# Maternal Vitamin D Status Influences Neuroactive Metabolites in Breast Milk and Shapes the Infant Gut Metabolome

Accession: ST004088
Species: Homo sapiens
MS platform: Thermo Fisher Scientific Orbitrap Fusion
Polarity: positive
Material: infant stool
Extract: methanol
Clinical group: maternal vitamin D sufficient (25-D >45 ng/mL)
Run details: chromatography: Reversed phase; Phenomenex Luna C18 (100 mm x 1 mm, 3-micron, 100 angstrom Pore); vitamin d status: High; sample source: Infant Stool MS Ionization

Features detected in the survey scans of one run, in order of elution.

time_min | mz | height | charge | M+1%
34.83 | 603.492 | 3.8e4 | - | -
34.85 | 112.018 | 1.5e5 | - | -
34.86 | 338.342 | 1.4e5 | 1 | 26
34.86 | 511.472 | 1.1e5 | 1 | 36
34.86 | 123.040 | 3.8e4 | - | -
34.87 | 156.991 | 1.6e5 | - | -
34.87 | 100.510 | 1.2e5 | - | -
34.87 | 113.017 | 3.4e4 | - | -
34.89 | 144.982 | 1.0e5 | - | -
34.89 | 117.960 | 5.0e4 | - | -
34.90 | 186.981 | 9.1e4 | - | -
34.90 | 112.967 | 8.6e4 | - | -
34.90 | 123.040 | 6.9e4 | - | -
34.90 | 139.018 | 5.6e4 | - | -
34.90 | 547.439 | 2.3e4 | 1 | 31
34.91 | 100.014 | 3.8e4 | - | -
34.91 | 153.993 | 1.0e5 | - | -
34.92 | 111.522 | 1.0e5 | - | -
34.92 | 123.040 | 7.5e4 | - | -
34.93 | 167.986 | 1.1e5 | - | -
34.94 | 117.960 | 8.7e4 | - | -
34.95 | 100.014 | 4.8e4 | - | -
34.95 | 147.931 | 4.5e4 | - | -
34.95 | 151.035 | 2.7e4 | 1 | 13
34.95 | 113.017 | 1.0e5 | - | -
34.95 | 379.238 | 7.4e4 | 2 | 51
34.95 | 143.997 | 7.2e4 | - | -
34.95 | 112.520 | 6.9e4 | - | -
34.95 | 380.236 | 3.6e4 | 2 | 60
34.96 | 255.148 | 5.9e4 | - | -
34.96 | 349.739 | 5.2e4 | 2 | 60
34.96 | 102.536 | 3.8e4 | - | -
34.96 | 256.146 | 2.8e4 | - | -
34.97 | 101.509 | 4.7e4 | - | -
34.97 | 143.959 | 4.2e4 | - | -
34.97 | 158.972 | 2.6e4 | - | -
34.98 | 190.957 | 4.8e4 | - | -
34.98 | 142.991 | 2.3e4 | - | -
34.99 | 184.002 | 1.6e5 | 1 | 6
34.99 | 181.988 | 1.3e5 | 1 | 6
34.99 | 113.017 | 1.2e5 | - | -
34.99 | 109.522 | 1.0e5 | - | -
34.99 | 246.161 | 9.4e4 | 2 | 29
34.99 | 140.962 | 8.3e4 | - | -
34.99 | 140.996 | 6.1e4 | - | -
34.99 | 188.958 | 4.8e4 | - | -
34.99 | 142.984 | 2.9e4 | - | -
34.99 | 225.648 | 2.5e4 | - | -
34.99 | 160.984 | 2.4e4 | - | -
34.99 | 169.984 | 2.2e4 | - | -
35.00 | 158.986 | 1.7e5 | - | -
35.00 | 209.013 | 1.5e5 | 1 | 8
35.00 | 100.014 | 5.2e4 | - | -
35.00 | 129.055 | 4.3e4 | - | -
35.00 | 111.519 | 3.2e4 | - | -
35.00 | 112.518 | 3.1e4 | - | -
35.00 | 399.797 | 2.4e4 | - | -
35.00 | 145.981 | 2.3e4 | - | -
35.01 | 109.522 | 1.0e5 | - | -
35.01 | 143.981 | 8.4e4 | - | -
35.01 | 149.931 | 4.3e4 | - | -
35.01 | 161.970 | 3.6e4 | - | -
35.01 | 188.979 | 3.1e4 | - | -
35.01 | 124.964 | 2.4e4 | - | -
35.02 | 116.972 | 8.1e4 | - | -
35.02 | 526.010 | 8.0e4 | 1 | 15
35.02 | 208.021 | 3.1e4 | - | -
35.02 | 157.989 | 3.0e4 | - | -
35.02 | 356.137 | 2.9e4 | 1 | 21
35.03 | 399.295 | 4.5e4 | 1 | 15
35.03 | 133.975 | 3.9e4 | - | -
35.03 | 147.065 | 3.5e4 | - | -
35.03 | 138.980 | 3.5e4 | - | -
35.03 | 114.017 | 2.8e4 | - | -
35.04 | 184.002 | 1.5e5 | - | -
35.04 | 117.960 | 1.2e5 | - | -
35.04 | 175.480 | 3.8e4 | - | -
35.04 | 118.967 | 3.1e4 | - | -
35.04 | 411.797 | 2.5e4 | - | -
35.05 | 371.326 | 3.5e4 | - | -
35.05 | 184.485 | 2.3e4 | - | -
35.05 | 484.984 | 5.3e4 | - | -
35.07 | 284.911 | 6.0e4 | - | -
35.07 | 428.795 | 4.7e4 | 2 | 46
35.08 | 543.983 | 1.6e5 | - | -
35.08 | 117.960 | 1.1e5 | - | -
35.08 | 100.014 | 4.0e4 | - | -
35.09 | 110.009 | 3.5e4 | - | -
35.09 | 182.962 | 3.2e4 | - | -
35.10 | 178.991 | 5.1e4 | - | -
35.10 | 286.906 | 2.7e4 | - | -
35.11 | 545.978 | 6.5e4 | 1 | 16
35.11 | 502.956 | 5.8e4 | - | -
35.11 | 112.520 | 4.3e4 | - | -
35.11 | 371.299 | 3.5e4 | - | -
35.11 | 499.959 | 2.9e4 | - | -
35.12 | 200.972 | 1.1e5 | - | -
35.12 | 119.014 | 4.1e4 | - | -
35.12 | 125.964 | 3.2e4 | - | -
35.12 | 148.060 | 2.2e4 | - | -
